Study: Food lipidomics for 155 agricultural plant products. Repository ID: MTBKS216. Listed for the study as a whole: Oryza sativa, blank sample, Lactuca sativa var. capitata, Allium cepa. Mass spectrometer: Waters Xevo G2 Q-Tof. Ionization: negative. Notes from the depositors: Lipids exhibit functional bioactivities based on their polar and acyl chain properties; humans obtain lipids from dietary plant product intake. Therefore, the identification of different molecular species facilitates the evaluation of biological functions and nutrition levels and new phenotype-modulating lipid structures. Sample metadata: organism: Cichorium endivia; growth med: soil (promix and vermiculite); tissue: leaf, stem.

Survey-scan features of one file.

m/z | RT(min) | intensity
517.466 | 7.26 | 1.6e2
142.882 | 7.27 | 2.6e2
941.752 | 7.27 | 2.2e2
224.900 | 7.27 | 1.7e2
870.634 | 7.27 | 7.0e2
691.423 | 7.27 | 2.2e2
127.052 | 7.28 | 3.2e2
562.531 | 7.28 | 3.1e2
106.045 | 7.28 | 1.8e2
951.521 | 7.28 | 3.1e2
134.035 | 7.29 | 2.7e2
670.454 | 7.29 | 2.3e2
113.001 | 7.29 | 1.5e2
1445.957 | 7.29 | 7.3e2
144.879 | 7.29 | 4.0e2
195.815 | 7.29 | 3.3e2
734.446 | 7.29 | 2.2e2
322.719 | 7.29 | 1.6e2
672.473 | 7.30 | 5.3e2
320.716 | 7.30 | 4.2e2
938.541 | 7.30 | 4.1e2
937.520 | 7.30 | 1.8e2
1445.928 | 7.31 | 4.7e2
1444.964 | 7.31 | 3.0e2
669.460 | 7.31 | 4.8e2
533.540 | 7.31 | 4.3e2
562.524 | 7.31 | 4.1e2
1443.936 | 7.31 | 3.3e2
1065.852 | 7.31 | 1.8e2
136.055 | 7.31 | 1.6e2
1449.969 | 7.32 | 4.4e2
194.085 | 7.32 | 1.5e2
110.041 | 7.32 | 2.5e2
322.714 | 7.32 | 2.2e2
485.274 | 7.32 | 1.8e2
201.957 | 7.32 | 1.6e2
195.809 | 7.33 | 3.5e2
891.716 | 7.33 | 2.7e2
842.591 | 7.33 | 2.0e2
1450.981 | 7.33 | 1.8e2
197.811 | 7.33 | 4.6e2
124.051 | 7.33 | 3.4e2
533.532 | 7.34 | 6.9e2
784.691 | 7.34 | 3.6e2
691.445 | 7.34 | 3.2e2
691.435 | 7.34 | 3.3e2
180.840 | 7.35 | 7.3e2
545.491 | 7.35 | 4.1e2
669.448 | 7.35 | 3.4e2
199.804 | 7.35 | 1.8e2
698.487 | 7.35 | 1.7e2
672.462 | 7.36 | 5.6e2
144.887 | 7.36 | 1.9e2
908.698 | 7.36 | 1.8e2
845.705 | 7.36 | 5.0e2
673.481 | 7.36 | 2.3e2
199.810 | 7.36 | 1.9e2
134.898 | 7.36 | 1.6e2
123.056 | 7.37 | 3.7e2
1445.957 | 7.37 | 3.3e2
674.468 | 7.37 | 2.5e2
121.029 | 7.37 | 2.2e2
699.501 | 7.37 | 1.8e2
815.428 | 7.37 | 1.6e2
952.521 | 7.37 | 3.0e2
197.812 | 7.37 | 2.9e2
1450.977 | 7.37 | 2.4e2
1066.856 | 7.37 | 2.0e2
939.535 | 7.38 | 2.4e2
517.473 | 7.38 | 3.3e2
101.932 | 7.38 | 2.5e2
127.053 | 7.38 | 1.7e2
1447.972 | 7.39 | 5.9e2
187.939 | 7.39 | 2.2e2
110.036 | 7.39 | 1.5e2
1445.934 | 7.39 | 6.6e2
1448.954 | 7.39 | 4.0e2
533.513 | 7.39 | 2.3e2
634.628 | 7.40 | 4.1e2
546.492 | 7.40 | 1.6e2
158.976 | 7.40 | 6.9e2
162.838 | 7.40 | 2.8e2
941.745 | 7.41 | 5.2e2
929.726 | 7.41 | 1.7e2
545.497 | 7.41 | 5.2e2
769.439 | 7.41 | 2.2e2
561.524 | 7.42 | 5.7e2
951.526 | 7.42 | 2.6e2
122.038 | 7.42 | 1.5e2
669.452 | 7.42 | 4.9e2
197.808 | 7.42 | 4.0e2
199.803 | 7.42 | 3.7e2
144.883 | 7.42 | 3.5e2
699.498 | 7.42 | 3.4e2
1448.945 | 7.42 | 3.0e2
758.467 | 7.42 | 2.4e2
106.042 | 7.42 | 2.3e2
142.885 | 7.42 | 2.3e2
631.600 | 7.43 | 2.5e2
793.439 | 7.43 | 2.2e2
698.483 | 7.44 | 2.0e2
1447.976 | 7.44 | 7.3e2
696.478 | 7.44 | 5.4e2
694.452 | 7.44 | 4.7e2
322.720 | 7.44 | 2.4e2
930.742 | 7.44 | 1.5e2
937.535 | 7.45 | 4.0e2
1443.944 | 7.45 | 2.6e2
755.419 | 7.45 | 2.4e2
562.528 | 7.45 | 1.8e2
137.038 | 7.45 | 1.5e2
791.422 | 7.46 | 3.2e2
127.053 | 7.46 | 2.1e2
673.487 | 7.46 | 3.6e2
320.723 | 7.46 | 2.8e2
692.438 | 7.46 | 2.4e2
958.782 | 7.46 | 1.9e2
868.607 | 7.46 | 1.5e2
946.736 | 7.47 | 4.1e2
1450.972 | 7.48 | 4.7e2
998.776 | 7.48 | 3.6e2
947.743 | 7.48 | 4.4e2
628.584 | 7.48 | 5.4e2
691.438 | 7.48 | 3.4e2
870.636 | 7.48 | 3.2e2
219.850 | 7.48 | 1.6e2
110.043 | 7.49 | 2.4e2
991.836 | 7.49 | 1.6e2
972.753 | 7.49 | 6.5e2
545.494 | 7.49 | 5.2e2
946.749 | 7.50 | 5.9e2
195.809 | 7.50 | 3.6e2
136.054 | 7.50 | 1.7e2
137.005 | 7.50 | 1.5e2
971.755 | 7.50 | 4.6e2
796.743 | 7.50 | 2.2e2
983.773 | 7.51 | 4.8e2
602.563 | 7.51 | 3.2e2
939.559 | 7.51 | 2.7e2
142.883 | 7.51 | 2.0e2
791.438 | 7.51 | 1.9e2
696.468 | 7.51 | 6.2e2
697.485 | 7.51 | 6.0e2
673.478 | 7.51 | 2.9e2
125.036 | 7.51 | 2.2e2
187.938 | 7.51 | 1.6e2
694.455 | 7.52 | 5.1e2
734.475 | 7.52 | 1.6e2
144.881 | 7.52 | 3.8e2
1448.942 | 7.52 | 3.1e2
197.811 | 7.53 | 6.1e2
144.887 | 7.53 | 3.4e2
1446.971 | 7.53 | 3.1e2
692.446 | 7.53 | 1.8e2
944.771 | 7.53 | 4.8e2
870.629 | 7.53 | 3.6e2
769.416 | 7.53 | 2.3e2
951.526 | 7.53 | 2.3e2
195.814 | 7.54 | 3.1e2
939.535 | 7.54 | 1.5e2
519.513 | 7.54 | 5.9e2
187.942 | 7.54 | 2.3e2
670.447 | 7.54 | 2.1e2
943.764 | 7.55 | 6.6e2
199.805 | 7.55 | 2.2e2
219.844 | 7.55 | 3.4e2
938.528 | 7.55 | 3.2e2
669.447 | 7.56 | 6.3e2
945.751 | 7.56 | 6.2e2
938.540 | 7.56 | 4.2e2
953.540 | 7.56 | 2.2e2
976.815 | 7.56 | 2.1e2
1090.868 | 7.56 | 5.1e2
937.550 | 7.56 | 4.5e2
697.492 | 7.56 | 3.9e2
971.739 | 7.56 | 3.4e2
731.441 | 7.56 | 1.6e2
1447.956 | 7.56 | 4.5e2
106.042 | 7.56 | 2.3e2
870.639 | 7.57 | 6.4e2
947.728 | 7.57 | 3.4e2
958.770 | 7.57 | 2.7e2
136.047 | 7.58 | 3.7e2
1089.856 | 7.58 | 3.7e2
123.054 | 7.58 | 2.2e2
127.053 | 7.58 | 2.0e2
187.948 | 7.58 | 1.7e2
982.779 | 7.58 | 6.4e2
971.753 | 7.58 | 5.2e2
187.942 | 7.58 | 3.1e2
753.420 | 7.58 | 1.8e2
953.517 | 7.58 | 1.8e2
691.438 | 7.59 | 6.0e2
946.743 | 7.59 | 5.1e2
944.759 | 7.59 | 4.0e2
939.542 | 7.59 | 3.7e2
951.529 | 7.59 | 3.0e2
139.007 | 7.59 | 1.6e2
694.462 | 7.60 | 7.2e2
673.470 | 7.60 | 4.7e2
871.635 | 7.60 | 3.1e2
975.817 | 7.60 | 2.9e2
425.367 | 7.60 | 2.3e2
199.809 | 7.60 | 1.9e2
991.807 | 7.60 | 4.0e2
1090.848 | 7.61 | 6.9e2
870.621 | 7.61 | 6.2e2
1449.993 | 7.61 | 4.5e2
722.966 | 7.61 | 1.5e2
697.480 | 7.62 | 6.9e2
970.774 | 7.62 | 2.3e2
722.485 | 7.62 | 2.1e2
1476.007 | 7.62 | 1.5e2
660.652 | 7.63 | 1.6e2
971.732 | 7.63 | 2.1e2
322.714 | 7.63 | 1.8e2
1524.150 | 7.63 | 1.6e2
1445.947 | 7.63 | 5.2e2
694.461 | 7.64 | 6.7e2
545.492 | 7.64 | 2.9e2
142.884 | 7.64 | 2.3e2
938.547 | 7.65 | 4.1e2
691.437 | 7.65 | 3.6e2
803.562 | 7.65 | 1.7e2
124.052 | 7.65 | 2.1e2
793.433 | 7.65 | 1.5e2
1447.963 | 7.66 | 6.1e2
142.882 | 7.66 | 3.4e2
871.619 | 7.66 | 1.9e2
546.508 | 7.66 | 1.5e2
673.477 | 7.67 | 3.2e2
945.745 | 7.67 | 2.0e2
157.932 | 7.67 | 1.6e2
148.054 | 7.67 | 1.6e2
158.976 | 7.68 | 7.3e2
231.935 | 7.68 | 2.5e2
197.807 | 7.68 | 3.8e2
142.878 | 7.68 | 1.7e2
144.878 | 7.68 | 4.3e2
1477.028 | 7.68 | 2.2e2
793.455 | 7.68 | 2.1e2
110.044 | 7.68 | 2.1e2
106.042 | 7.68 | 2.0e2
947.745 | 7.68 | 1.6e2
973.759 | 7.68 | 1.5e2
144.881 | 7.69 | 3.5e2
694.452 | 7.69 | 4.2e2
746.606 | 7.69 | 3.9e2
1447.988 | 7.69 | 2.1e2
199.804 | 7.69 | 2.0e2
969.785 | 7.69 | 1.9e2
969.766 | 7.70 | 2.4e2
157.927 | 7.70 | 2.1e2
174.959 | 7.70 | 1.6e2
142.882 | 7.70 | 3.5e2
320.724 | 7.70 | 3.3e2
670.459 | 7.70 | 3.3e2
545.495 | 7.70 | 3.3e2
973.759 | 7.71 | 1.5e2
951.507 | 7.71 | 2.3e2
971.769 | 7.71 | 2.0e2
1446.979 | 7.71 | 1.9e2
199.808 | 7.71 | 2.3e2
956.762 | 7.72 | 6.5e2
197.806 | 7.72 | 4.0e2
106.038 | 7.72 | 2.7e2
137.008 | 7.72 | 1.8e2
1449.991 | 7.73 | 2.3e2
136.043 | 7.73 | 2.0e2
662.663 | 7.73 | 4.7e2
687.676 | 7.73 | 2.6e2
661.657 | 7.73 | 2.2e2
970.791 | 7.73 | 2.0e2
123.060 | 7.73 | 1.8e2
673.482 | 7.73 | 3.5e2
1445.935 | 7.74 | 3.8e2
162.841 | 7.74 | 1.5e2
951.527 | 7.74 | 1.5e2
957.773 | 7.75 | 2.9e2
134.038 | 7.75 | 1.9e2
791.414 | 7.76 | 2.3e2
669.458 | 7.76 | 6.6e2
180.840 | 7.76 | 6.1e2
143.946 | 7.76 | 3.0e2
195.812 | 7.76 | 2.2e2
938.534 | 7.76 | 2.8e2
687.664 | 7.76 | 2.7e2
106.042 | 7.76 | 2.2e2
1446.971 | 7.76 | 1.5e2
756.437 | 7.77 | 2.0e2
144.885 | 7.77 | 1.7e2
562.564 | 7.78 | 6.8e2
937.546 | 7.78 | 3.2e2
199.805 | 7.78 | 2.5e2
124.048 | 7.78 | 4.7e2
976.828 | 7.78 | 4.6e2
729.431 | 7.78 | 1.9e2
1012.803 | 7.78 | 1.5e2
409.370 | 7.79 | 2.1e2
136.049 | 7.80 | 1.8e2
802.556 | 7.80 | 1.6e2
975.803 | 7.80 | 3.2e2
696.470 | 7.81 | 6.2e2
938.554 | 7.81 | 2.0e2
1022.836 | 7.81 | 2.8e2
1021.844 | 7.81 | 1.5e2
694.455 | 7.81 | 5.1e2
197.806 | 7.81 | 4.5e2
127.053 | 7.81 | 2.4e2
137.036 | 7.81 | 2.0e2
747.605 | 7.83 | 5.0e2
182.838 | 7.83 | 1.9e2
747.621 | 7.83 | 6.1e2
870.625 | 7.83 | 2.5e2
123.058 | 7.84 | 3.2e2
130.043 | 7.84 | 1.8e2
535.554 | 7.85 | 3.8e2
123.051 | 7.85 | 2.8e2
322.716 | 7.85 | 2.4e2
669.454 | 7.86 | 7.1e2
969.782 | 7.86 | 3.3e2
134.031 | 7.87 | 4.3e2
1463.021 | 7.88 | 1.8e2
106.040 | 7.89 | 2.5e2
656.608 | 7.89 | 5.7e2
697.496 | 7.89 | 4.4e2
769.428 | 7.89 | 2.6e2
951.511 | 7.90 | 1.9e2
999.794 | 7.90 | 1.9e2
139.007 | 7.90 | 1.5e2
158.974 | 7.91 | 5.8e2
659.638 | 7.91 | 3.2e2
176.846 | 7.91 | 6.1e2
696.475 | 7.91 | 5.5e2
142.881 | 7.91 | 2.8e2
657.621 | 7.91 | 2.1e2
1026.804 | 7.91 | 2.0e2
1010.825 | 7.91 | 4.6e2
197.810 | 7.91 | 3.8e2
973.755 | 7.91 | 2.9e2
195.808 | 7.92 | 2.6e2
734.469 | 7.92 | 1.6e2
693.444 | 7.92 | 5.4e2
670.459 | 7.92 | 2.9e2
985.806 | 7.93 | 3.7e2
694.457 | 7.93 | 3.7e2
106.039 | 7.93 | 1.6e2
1001.794 | 7.94 | 2.1e2
1118.888 | 7.94 | 1.7e2
122.035 | 7.94 | 1.5e2
974.767 | 7.94 | 4.8e2
1009.819 | 7.94 | 4.2e2
1018.826 | 7.94 | 2.3e2
144.879 | 7.94 | 4.0e2
937.534 | 7.94 | 2.6e2
971.805 | 7.95 | 3.6e2
1117.898 | 7.95 | 3.4e2
673.470 | 7.95 | 2.9e2
187.943 | 7.95 | 1.5e2
1000.808 | 7.95 | 3.2e2
952.510 | 7.96 | 1.7e2
107.024 | 7.96 | 1.6e2
938.550 | 7.96 | 3.0e2
971.794 | 7.96 | 6.7e2
793.459 | 7.96 | 3.0e2
545.497 | 7.96 | 1.7e2
123.056 | 7.97 | 2.6e2
121.042 | 7.97 | 2.7e2
322.718 | 7.98 | 2.2e2
121.027 | 7.98 | 1.6e2
698.491 | 7.98 | 2.0e2
985.806 | 7.99 | 4.5e2
791.412 | 7.99 | 2.2e2
199.809 | 7.99 | 3.1e2
891.736 | 7.99 | 1.9e2
845.694 | 8.00 | 1.6e2
971.803 | 8.00 | 6.1e2
973.786 | 8.00 | 4.7e2
697.477 | 8.00 | 4.6e2
769.444 | 8.00 | 3.0e2
146.881 | 8.01 | 1.5e2
693.449 | 8.01 | 6.9e2
197.808 | 8.01 | 4.1e2
127.052 | 8.01 | 3.3e2
136.050 | 8.01 | 2.5e2
975.757 | 8.01 | 1.9e2
670.461 | 8.01 | 3.6e2
870.630 | 8.01 | 2.6e2
150.066 | 8.01 | 2.4e2
655.617 | 8.01 | 1.6e2
793.430 | 8.02 | 3.3e2
195.810 | 8.02 | 3.2e2
975.777 | 8.02 | 3.2e2
937.538 | 8.02 | 2.8e2
219.848 | 8.02 | 1.7e2
669.452 | 8.03 | 6.6e2
1018.829 | 8.03 | 1.9e2
187.940 | 8.04 | 1.8e2
144.883 | 8.04 | 2.5e2
245.948 | 8.04 | 1.8e2
